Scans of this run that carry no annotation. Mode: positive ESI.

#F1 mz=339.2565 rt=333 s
Peak m/z	Intensity
121.0617	59
126.9839	54
165.0861	64
165.1295	59
239.9651	54
292.1925	51
324.2265	67
337.1046	999
337.2346	492

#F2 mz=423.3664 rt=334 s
Peak m/z	Intensity
107.0844	52
133.0981	54
160.1273	52
239.1527	52
246.1548	52
319.2069	65
320.2944	999
321.3000	157
322.3015	76
423.3616	116

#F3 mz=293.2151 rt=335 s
Peak m/z	Intensity
95.0487	337
121.1034	487
151.1140	700
177.1297	412
202.1010	350
223.1334	999
257.1903	375
265.2198	475
275.2017	787
291.1897	437

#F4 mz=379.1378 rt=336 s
Peak m/z	Intensity
107.0490	296
135.1196	296
139.1191	296
142.0776	296
149.0622	407
191.1055	999
293.1529	333
297.2508	481
341.2411	333
377.2356	419

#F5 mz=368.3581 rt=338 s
Peak m/z	Intensity
109.1070	44
121.1032	48
175.1488	46
199.0683	44
268.2588	46
278.2193	46
323.2964	60
351.2537	80
366.1404	158
368.3528	999

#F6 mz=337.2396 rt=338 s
Peak m/z	Intensity
107.0896	764
110.0039	705
141.9591	793
157.1026	647
181.0841	647
195.0939	999
294.9005	588
295.1327	558
319.1559	588
320.2614	558

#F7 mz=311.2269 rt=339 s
Peak m/z	Intensity
113.9590	133
127.1138	65
135.1171	71
163.1071	77
237.1889	113
275.2009	86
293.2102	999
294.2150	228
295.2094	74
304.1663	77

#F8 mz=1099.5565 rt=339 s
Peak m/z	Intensity
104.1048	500
155.0706	980
217.1126	999
229.1593	480
273.1534	442
658.2064	500
726.4530	442
743.3655	461
777.8410	538
1059.8260	442

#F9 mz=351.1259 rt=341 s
Peak m/z	Intensity
115.1102	583
129.0603	583
151.0886	458
151.9843	479
233.2041	479
272.0528	458
277.2166	791
313.1888	520
329.1533	458
349.1918	999

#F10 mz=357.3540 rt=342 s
Peak m/z	Intensity
105.0321	194
163.0748	394
195.1384	80
211.0442	80
240.2702	86
247.2072	86
263.2547	83
296.2955	999
297.2972	149
355.2773	121

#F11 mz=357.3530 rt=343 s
Peak m/z	Intensity
105.0334	115
130.0741	69
147.1242	63
163.0752	412
212.1605	74
237.2301	63
246.1236	63
296.2939	999
297.2981	252
298.3009	71

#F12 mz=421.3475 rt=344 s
Peak m/z	Intensity
106.0797	382
191.1068	999
252.1620	296
267.1558	308
318.2767	641
363.2000	308
375.2256	296
378.1543	296
403.2625	543
419.2332	382

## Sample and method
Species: Homo sapiens
MS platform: maXis
Material: skin swab
Title: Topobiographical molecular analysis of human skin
